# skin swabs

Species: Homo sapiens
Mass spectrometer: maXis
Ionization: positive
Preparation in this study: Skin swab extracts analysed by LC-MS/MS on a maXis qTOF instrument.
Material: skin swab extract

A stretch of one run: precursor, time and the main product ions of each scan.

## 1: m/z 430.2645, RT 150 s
113.0615   3
120.0731   3
133.0906   6
174.1126   3
177.1151   4
183.0803   4
185.0980   3
186.1264   4
189.0715   3
203.0529   3
218.0813   3
218.1410   6
228.1172   3
242.9929   3
251.1460   3
253.1001   3
262.1746   3
263.1418   5
279.1393   4
297.1538   5
303.0241   3
304.0459   2
306.1893   3
310.1800   3
324.8897   3
331.1652   3
338.1207   4
341.1443   3
367.1658   4
385.2090   28
386.2112   10
412.2591   9
413.2658   3
414.2622   4
427.1738   3
430.2664   100

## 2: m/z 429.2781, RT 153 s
86.0597   2
86.0952   2
95.0585   2
133.0854   11
135.0997   2
163.0949   2
177.1110   14
183.0803   2
185.0797   2
221.1416   3
226.1071   3
227.1079   2
229.1464   2
232.1591   3
236.0564   3
246.0418   1
265.1696   2
327.2095   2
341.2318   1
346.1828   2
371.2251   4
383.2488   3
385.0797   2
386.2067   1
386.2350   2
390.9077   1
411.2324   2
412.2572   9
412.8893   2
413.2501   5
413.3250   1
415.2534   100
416.2620   2
420.8479   1
425.4472   3
427.1903   2

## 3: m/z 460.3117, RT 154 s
84.0785   1
86.0600   2
129.1043   2
133.0869   9
143.1059   2
163.0962   2
176.1159   2
177.1130   10
213.0928   1
228.1098   1
239.1490   2
253.1322   1
265.1653   3
276.0989   2
283.1240   1
307.1953   1
329.1869   2
331.0880   1
351.2088   1
371.2549   1
377.1479   1
392.1223   1
392.7081   1
397.1440   1
415.2519   40
415.3993   1
416.2560   9
432.2149   1
440.1826   1
441.2786   2
442.2617   10
447.2565   2
457.2643   2
458.1793   1
458.2864   2
460.3130   100

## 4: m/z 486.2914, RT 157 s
110.0676   2
113.0728   3
116.0737   2
116.1033   2
132.0997   2
159.0816   4
160.0993   10
203.0321   3
204.1246   13
205.0975   2
218.0964   2
248.1489   22
249.1566   6
279.1839   2
292.1759   22
293.1752   4
308.2094   3
336.2045   33
340.1399   2
378.1273   2
380.2275   6
381.2333   3
382.2376   3
402.2223   2
422.2585   2
434.4594   3
442.2625   5
458.2921   8
459.2999   3
460.3372   2
468.2173   2
468.2715   4
470.2626   7
483.7694   3
484.2626   2
486.2926   100

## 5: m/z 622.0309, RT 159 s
177.0900   3
186.9724   4
201.1201   3
227.9329   5
228.9058   5
240.1012   5
248.9207   4
312.9248   4
319.1535   3
329.9276   3
331.9458   4
351.9617   3
393.9604   12
396.9736   3
413.2658   3
415.1717   3
423.7394   5
424.2115   5
454.9427   3
456.0025   5
456.9956   4
475.9892   4
476.0193   4
477.9828   4
478.0071   4
491.2664   3
500.7190   4
523.2591   3
525.2887   12
527.2967   4
540.0060   11
558.0177   8
583.6740   4
587.3277   3
608.0783   6
622.0253   100

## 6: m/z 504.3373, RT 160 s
112.0943   1
130.0648   2
133.0855   5
150.0601   1
157.1087   1
175.1116   1
177.1131   5
205.1240   1
207.0718   1
213.0507   1
215.1043   2
218.1406   2
220.1447   2
248.1556   1
256.1133   2
287.1278   2
292.1578   1
305.9793   2
351.2251   1
353.2137   1
357.2155   2
368.2325   2
404.9437   2
437.1562   2
441.2705   2
456.2710   1
458.2779   1
459.2775   20
459.3328   1
460.2841   5
472.2226   2
479.0148   1
483.1170   1
486.2992   6
487.2634   2
504.3389   100

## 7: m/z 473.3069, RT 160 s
86.0681   2
89.0609   10
118.0941   3
131.0725   2
133.0859   22
160.0420   1
177.1110   9
177.1590   2
188.1300   2
213.1139   2
214.1180   2
221.1389   5
239.1463   2
239.2378   2
265.1707   4
302.1107   2
320.2007   2
330.2263   2
342.1614   2
353.1960   2
370.1128   2
371.2323   3
385.7143   2
415.2639   1
426.2596   2
427.1307   2
438.1209   2
441.2696   2
456.2408   2
456.2732   2
457.2778   3
458.2409   2
459.2789   100
467.8750   2
469.7751   2
471.2215   2

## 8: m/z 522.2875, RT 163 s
110.0987   8
132.0967   4
141.1019   7
143.1180   4
159.0741   4
169.1215   6
187.0699   5
201.1236   3
202.0781   5
207.1072   7
218.0205   6
235.0829   5
263.1336   5
265.1122   5
271.1711   4
311.8176   4
338.1585   4
346.2101   4
350.2171   5
351.2249   7
362.1900   5
368.1971   5
379.2549   4
405.1584   3
419.2359   6
431.2054   5
452.8966   6
484.2620   4
487.2385   4
498.4977   7
502.3223   8
519.3165   16
520.2775   4
520.3212   10
520.4380   4
522.2847   100

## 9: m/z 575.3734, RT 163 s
117.0697   3
160.0938   4
195.1019   3
204.1222   14
213.1198   3
220.1514   6
226.1219   4
248.1492   20
249.1295   4
262.1466   3
264.1768   9
292.1773   46
293.1828   8
308.2075   5
311.1482   3
336.2007   32
337.1628   3
337.2051   11
366.2184   8
380.2289   12
381.2327   3
420.1547   4
424.2552   10
468.2797   3
472.9116   4
476.1718   3
502.3195   8
512.2955   5
530.3187   100
531.3192   16
532.3234   6
557.3509   3
560.3369   9
561.3121   6
566.9382   3
573.2153   3

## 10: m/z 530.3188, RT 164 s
102.0552   12
104.0553   12
159.0751   9
198.0819   10
204.1303   13
210.0998   14
218.1354   13
227.1070   10
248.1490   22
249.1528   20
261.0070   15
264.1766   21
292.1771   46
293.2239   12
294.0476   13
336.2078   29
337.1970   10
340.1886   10
380.2233   20
390.0857   10
397.2825   11
400.2223   10
401.2466   9
406.2681   11
415.1933   9
424.2715   11
428.2098   9
474.9852   12
486.2876   10
512.3011   19
514.2633   14
523.1866   14
527.0040   12
528.0344   13
528.4872   14
530.3157   100

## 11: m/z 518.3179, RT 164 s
118.0685   5
123.0427   4
127.0763   4
147.0667   6
158.1032   5
169.0572   5
201.0882   4
223.1308   4
226.0003   4
230.1293   4
243.1474   7
245.1275   4
255.1030   4
256.1452   4
262.1605   4
263.1364   7
263.1843   6
313.1654   5
317.0627   4
324.1953   8
349.1865   5
350.2171   5
385.7401   5
387.1901   4
428.2425   5
432.8614   6
445.9933   4
468.1521   6
473.2550   10
493.1992   4
500.3028   21
500.3448   7
503.3156   4
514.5698   6
516.3332   4
518.3184   100

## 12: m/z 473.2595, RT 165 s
87.1029   47
89.0571   74
90.0624   45
103.0407   60
104.0420   41
110.0715   55
120.0806   31
133.0840   100
147.0760   68
147.0932   41
177.1110   44
178.1202   42
221.1381   73
228.1327   48
235.1428   38
265.1361   45
269.1271   37
283.1747   59
291.0881   38
301.1432   36
303.0714   32
336.2213   36
347.1636   40
349.1909   31
351.2004   52
393.2768   41
419.1550   32
426.2587   34
427.2222   31
427.2470   32
430.2110   36
441.2466   43
455.2522   41
456.2836   40
459.2734   90
464.2886   57

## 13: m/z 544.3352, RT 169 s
86.1014   54
157.1371   37
160.0993   67
178.9048   37
187.0820   40
199.0500   38
201.1216   100
214.1558   38
230.1615   58
231.0591   46
237.1173   45
262.1713   65
281.1437   44
306.1916   74
327.0570   37
331.2272   45
345.1639   43
350.2167   43
351.2217   81
357.2415   38
382.7731   42
401.2053   37
423.1040   37
424.4980   44
430.2102   41
453.7386   63
482.9899   39
485.2041   49
497.3763   57
498.8330   55
503.3042   39
505.6798   37
530.3148   73
541.2711   92
542.0791   76
544.3364   62

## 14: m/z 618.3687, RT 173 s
129.0984   6
159.1135   8
166.0842   7
199.0914   7
209.0902   7
215.1388   7
229.9232   6
240.0679   6
248.1460   13
248.9814   7
264.1829   10
288.9288   7
291.1530   6
292.1724   18
292.9378   6
309.2073   6
316.1617   6
336.1974   33
352.2404   9
380.2282   12
381.2292   7
424.2519   14
424.2755   13
425.2518   6
455.2550   6
468.2763   17
475.1933   7
482.7856   6
512.3126   8
537.7245   6
559.2488   6
574.3453   14
575.3708   6
590.3903   7
604.3759   7
618.3732   100

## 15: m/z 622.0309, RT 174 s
86.0956   5
97.0284   5
110.0703   4
116.0340   4
129.1010   5
167.9367   5
186.9646   5
225.9278   6
241.1387   5
292.1936   4
310.9344   4
311.1547   4
324.3828   4
357.1848   5
395.2551   5
413.1597   4
413.9686   4
430.9333   5
443.2811   4
454.8649   5
455.9990   7
477.9895   11
481.5827   5
492.7454   4
507.2866   5
510.2943   9
540.0112   12
552.8173   4
573.3376   4
614.0009   4
614.9212   5
616.7974   7
616.9726   4
618.3561   4
620.3171   4
622.0275   100

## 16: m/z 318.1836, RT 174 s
145.0823   6
159.0917   100
160.0984   8
175.0247   12
183.9544   3
217.0932   15
218.1443   10
223.8375   3
232.1178   12
238.9529   14
243.1269   14
255.1483   10
262.1613   19
301.1062   9
301.1632   61
302.1643   33
318.1850   65

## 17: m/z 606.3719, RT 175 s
87.0444   14
89.0557   11
90.0608   12
133.0858   48
161.1016   15
177.1146   29
179.1227   11
186.1232   13
188.1298   10
195.0663   10
212.1015   10
216.1019   10
224.1147   10
228.1252   12
249.0889   13
255.1105   12
279.1330   9
280.1469   11
283.1779   11
309.1333   9
309.1920   10
348.1627   19
353.2110   13
385.1474   10
387.2491   10
453.7846   10
496.3068   15
503.2779   21
525.7578   10
529.5673   18
540.5942   10
587.3589   12
588.3533   13
591.3550   100
592.3663   24
604.3933   10

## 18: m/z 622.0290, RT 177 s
103.0382   2
128.0343   3
177.1074   4
216.0981   3
221.1171   2
223.1188   2
252.9401   3
267.1428   5
269.9352   3
270.9426   2
287.9457   2
310.1813   3
338.9693   2
351.9569   3
372.1531   2
374.1284   2
383.3647   3
393.9904   2
422.7460   3
423.1838   3
441.2033   2
446.6908   3
476.0155   3
503.2771   2
540.0071   6
553.7806   4
555.3358   2
558.0037   3
565.6837   3
583.2867   3
605.3412   3
608.4962   3
618.8467   2
619.1072   2
620.3228   3
622.0281   100

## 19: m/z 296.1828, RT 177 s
89.0615   33
113.0570   9
133.0851   100
134.0900   17
146.0964   18
151.0964   17
155.0964   14
162.1228   10
177.1110   22
178.1236   6
221.1408   15
257.2434   32
270.1864   13
280.1470   9

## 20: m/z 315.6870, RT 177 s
89.0590   100
120.0837   29
122.0696   38
144.0762   74
151.8043   19
167.0895   54
173.0742   32
175.0999   59
187.1076   33
189.0414   30
195.1420   8
264.1858   24
281.0869   27
295.0999   25
297.1953   33
307.1699   46

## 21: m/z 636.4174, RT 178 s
89.0545   2
129.1023   3
133.0860   18
177.1141   5
199.0878   3
204.0861   2
206.1478   3
221.1042   4
233.9986   2
265.1336   2
284.8791   3
292.1761   4
327.1531   2
351.2059   2
361.2126   2
371.2355   2
411.1922   3
441.2751   2
473.7624   3
490.2340   3
558.2700   3
560.3531   3
577.2642   3
581.3177   3
586.2628   2
591.3539   18
592.3666   6
603.2888   3
615.3241   2
616.0676   2
618.3668   5
619.2572   3
633.0223   4
633.3382   2
633.8598   3
636.4154   100

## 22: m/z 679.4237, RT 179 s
86.0962   25
129.1053   31
143.1184   28
172.1162   28
194.1131   29
197.1623   35
216.1410   36
225.1624   25
235.1577   28
248.1550   50
292.1794   36
302.1393   42
321.1534   24
334.1013   32
336.1922   34
336.2217   23
364.2028   26
380.2459   27
381.2423   25
394.2382   46
424.0055   32
424.2688   34
468.2829   73
511.0688   23
534.7962   25
537.2428   24
555.6292   24
585.0546   51
585.3721   28
613.1471   36
662.3901   87
663.3986   100
676.7665   42
677.0745   45
677.4130   30
679.4203   26

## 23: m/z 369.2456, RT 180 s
133.0958   97
142.0867   15
147.1058   63
161.1142   24
162.0205   24
176.1236   33
178.1056   19
184.0688   30
191.1226   19
204.0613   34
205.1472   31
207.2159   20
227.1243   40
248.1517   68
251.0916   29
258.0110   12
261.1834   29
262.1657   42
286.1920   38
303.9751   46
306.1936   45
310.9560   27
336.1986   92
338.1614   50
350.2171   100
353.7148   53
354.2260   5
355.8475   11
367.1703   30

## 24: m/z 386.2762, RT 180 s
125.0920   14
129.0911   15
147.1003   33
158.1202   15
178.1262   13
184.0573   17
193.0518   14
205.1445   13
209.1342   8
215.0195   14
219.1548   11
227.1381   14
235.1184   16
243.0921   20
247.1609   13
249.1761   11
292.1801   15
293.1966   13
306.1984   11
312.2137   15
325.2082   10
336.2031   21
352.2318   21
353.7087   13
355.2119   14
362.9933   10
364.7039   17
369.2465   100
370.2611   10
380.2269   42
381.2220   14
384.2474   12
386.2713   27

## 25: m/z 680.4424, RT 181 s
102.0548   2
130.0854   1
131.0719   4
133.0890   3
134.0938   2
146.0618   2
167.0842   2
171.0859   2
175.0962   2
177.1104   5
219.1234   2
260.1043   2
262.1768   2
270.1079   2
284.1798   2
292.1827   2
306.1045   2
307.1978   2
320.1971   2
325.1483   2
353.2118   2
370.2000   2
425.7278   2
458.2838   1
492.1274   2
504.6842   2
549.3350   2
633.7431   2
635.3768   4
636.3858   3
662.3929   2
665.7286   3
677.3767   2
678.3383   2
678.9026   2
680.4427   100

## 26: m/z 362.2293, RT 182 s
131.0696   38
149.0603   63
163.0735   54
176.1327   51
204.1092   74
205.1183   60
219.1474   50
220.1554   36
244.1036   40
245.0657   54
281.1362   54
292.1882   100
305.1737   50
306.1999   69
309.2076   50
336.1922   45
336.2885   16
338.2017   68
340.1629   66
347.1709   46
354.2055   16
359.2562   55

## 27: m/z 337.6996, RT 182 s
89.0580   100
103.0394   19
133.0796   30
166.0913   71
197.0207   25
207.1273   27
208.0961   15
210.1150   17
232.1316   32
237.1026   22
277.1896   22
278.1111   20
294.0163   22
307.1770   28
309.1919   26
329.1848   23

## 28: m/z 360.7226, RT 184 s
89.0593   28
125.0804   17
133.0861   100
144.0738   26
156.0988   17
165.0638   19
173.0763   13
177.1082   34
179.1174   15
188.1039   31
219.1228   15
220.1527   15
221.1615   11
239.1433   16
247.0130   14
254.1394   21
262.1631   19
267.2632   11
277.0980   13
283.1747   12
306.1603   13
306.1927   48
308.1921   19
309.1980   15
336.0399   12
337.1678   13
350.2143   41
351.2010   38
351.7123   17
359.1858   12

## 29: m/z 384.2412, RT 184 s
89.0593   59
103.0400   52
103.0778   27
147.1027   45
160.0994   27
161.1180   27
199.0930   23
204.1011   30
213.0897   22
230.1349   28
235.1454   16
248.1638   20
248.2129   11
257.1558   29
283.1876   25
292.1714   34
294.1249   16
309.1918   17
322.0969   18
336.2103   48
347.1794   17
366.1589   23
375.7298   52
380.2149   44
381.2267   22
382.7008   100

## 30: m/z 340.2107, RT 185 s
89.0600   48
90.0622   18
91.0660   11
116.0752   8
124.0823   14
130.0836   2
130.0999   12
133.0862   100
134.0885   9
135.0616   3
135.0856   9
146.0909   12
151.0951   8
153.0588   7
154.0711   11
155.0986   23
168.1070   15
175.0979   20
176.0230   6
177.1144   72
177.1436   13
178.1156   7
187.1076   11
195.1267   19
199.0604   2
203.0258   7
221.1391   35
233.0231   10
257.0361   10
258.0588   8
265.9464   8
285.1915   10
296.1907   12
309.1879   8
309.2261   7
327.1966   7

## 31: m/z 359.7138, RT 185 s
89.0597   88
89.0814   18
133.0832   52
174.1105   13
177.1127   73
185.0804   13
189.0460   13
210.1186   49
217.1040   15
218.1036   16
219.1335   17
230.1611   14
232.1321   18
242.1184   23
243.1535   20
254.1418   20
259.1600   13
263.0915   13
265.1770   15
276.1644   28
305.1942   13
305.2880   14
306.1849   22
309.1966   18
328.2030   14
340.7296   29
341.2116   17
349.7289   24
351.2037   100
351.6938   34
352.1995   24

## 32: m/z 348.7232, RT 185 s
89.0597   100
103.0433   21
133.0678   13
133.0866   91
155.1017   33
177.1152   43
221.1382   33
227.0930   10
232.1295   16
233.1124   19
235.1092   16
239.1485   16
243.1442   19
265.1638   16
283.1738   22
296.6776   17
305.1560   12
309.1640   7
309.1958   11
311.1984   12
333.1338   9
340.2082   77
340.7128   22
347.1629   12

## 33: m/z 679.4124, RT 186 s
120.0790   8
133.0867   39
175.1083   14
177.1090   8
179.0386   8
185.1059   8
197.1288   7
219.0635   7
219.1213   9
221.1394   12
229.1257   7
230.0768   14
242.1036   10
260.1174   10
276.9345   8
308.0798   7
313.1808   9
314.1735   8
345.2273   8
370.2118   7
394.1926   7
397.2401   8
407.1536   7
431.2449   7
485.3047   7
505.2532   9
511.2912   7
628.5253   12
661.3803   9
675.6976   19
675.9118   7
676.1021   9
676.7307   7
677.3511   7
677.6915   12
679.4106   100

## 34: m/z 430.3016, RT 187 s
101.0575   8
131.0696   10
133.0849   8
147.0901   10
161.1232   9
176.1279   7
177.1084   8
178.1236   8
195.0232   10
195.1494   7
203.0207   6
206.1571   8
210.0719   7
226.0941   6
228.1245   8
229.1992   7
235.1519   10
249.1477   9
249.1798   10
256.1814   9
264.1758   10
283.2052   11
323.1908   6
333.0985   8
333.1285   9
353.7179   6
379.1686   8
380.2298   13
393.2677   8
396.1231   6
413.2733   100
414.2779   23
415.2518   13
428.2175   12
428.2613   7
430.2979   75

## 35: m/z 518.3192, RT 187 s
89.0617   22
134.0882   22
144.0820   13
147.0773   23
171.1185   11
191.0339   17
214.1163   12
215.1024   15
219.0964   22
232.1388   9
243.1323   19
284.1212   22
308.2100   13
312.9639   24
318.1731   15
323.1526   14
331.0434   37
376.1812   17
401.7083   22
415.2405   4
424.1961   6
425.2348   15
433.7070   4
440.8169   17
442.0496   9
444.0470   11
448.1664   12
453.1888   5
454.0901   23
458.3159   16
470.2896   16
481.1245   34
484.1187   29
497.1319   24
501.2857   59
518.3220   100

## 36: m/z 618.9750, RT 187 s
182.0719   71
185.1271   52
187.0927   74
195.1011   46
198.0858   60
201.1282   48
220.0452   72
226.1278   52
227.0695   65
229.9198   49
241.1347   51
243.0313   62
291.1902   51
308.9392   61
313.1334   48
328.9442   65
336.9401   52
337.1631   58
342.0957   58
343.1789   67
415.9748   50
422.2846   49
430.8466   49
432.1899   100
461.1139   57
482.2841   58
499.2878   48
537.2867   99
537.6195   99
537.7193   49
537.9539   72
539.9935   84
549.6319   56
579.2917   55
585.3654   62
596.5253   73

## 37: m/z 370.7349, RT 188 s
87.0398   6
89.0602   86
103.0807   9
111.0758   9
114.0843   8
124.0862   9
131.0708   9
133.0863   100
135.0860   8
144.0664   7
155.0955   10
156.1014   9
175.0943   12
177.1138   96
195.1307   6
199.1250   21
210.1040   8
218.1469   8
221.1388   37
221.1852   9
230.1440   6
265.1694   20
301.1536   7
309.1910   6
311.0179   6
318.2094   10
340.2189   20
340.7116   7
341.0698   7
347.1778   7
349.1862   6
353.1751   6
354.1010   9
354.2230   11
362.2193   51
362.7347   10

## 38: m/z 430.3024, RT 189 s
88.0463   60
89.0609   61
110.0717   55
117.0922   78
175.0930   47
191.1393   71
207.1648   56
221.1390   30
227.1236   9
228.1340   64
240.1272   56
246.0419   47
250.1216   56
264.1112   50
292.1863   66
312.1198   89
319.1396   34
323.1934   39
336.2130   68
348.0260   25
348.1609   51
357.1154   39
364.0130   51
380.2188   54
385.1313   50
400.1547   13
412.0580   18
413.2416   56
413.2811   100
414.2374   54
414.2828   46
421.2194   49
423.7567   91
424.2678   44
425.2498   77

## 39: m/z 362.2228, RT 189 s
89.0608   67
90.0632   27
107.0681   12
113.0594   12
117.0903   10
130.0852   10
131.0676   10
133.0896   59
134.0882   24
139.0522   6
151.1026   11
171.0644   10
177.1120   100
180.0073   6
193.0469   49
194.0525   21
197.1342   19
213.2001   5
221.1395   13
227.1233   8
237.1630   9
255.1162   13
265.1580   9
283.1788   27
324.0990   7
327.2017   14
353.1851   10

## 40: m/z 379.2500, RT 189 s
89.0571   21
89.0863   31
124.0804   30
133.0885   37
155.1019   29
159.0840   19
176.0962   25
177.1127   60
178.1213   19
188.1063   55
195.1250   30
220.1260   30
221.1538   26
232.1254   32
233.0820   19
243.1175   18
243.1620   28
245.1606   18
276.2094   15
288.1660   19
314.1844   18
335.1501   24
340.2103   25
362.2213   100
362.7207   31
363.1065   21
370.7410   50
371.2164   28
371.2422   24
373.2216   48
373.7128   44
374.2116   17
377.1487   22
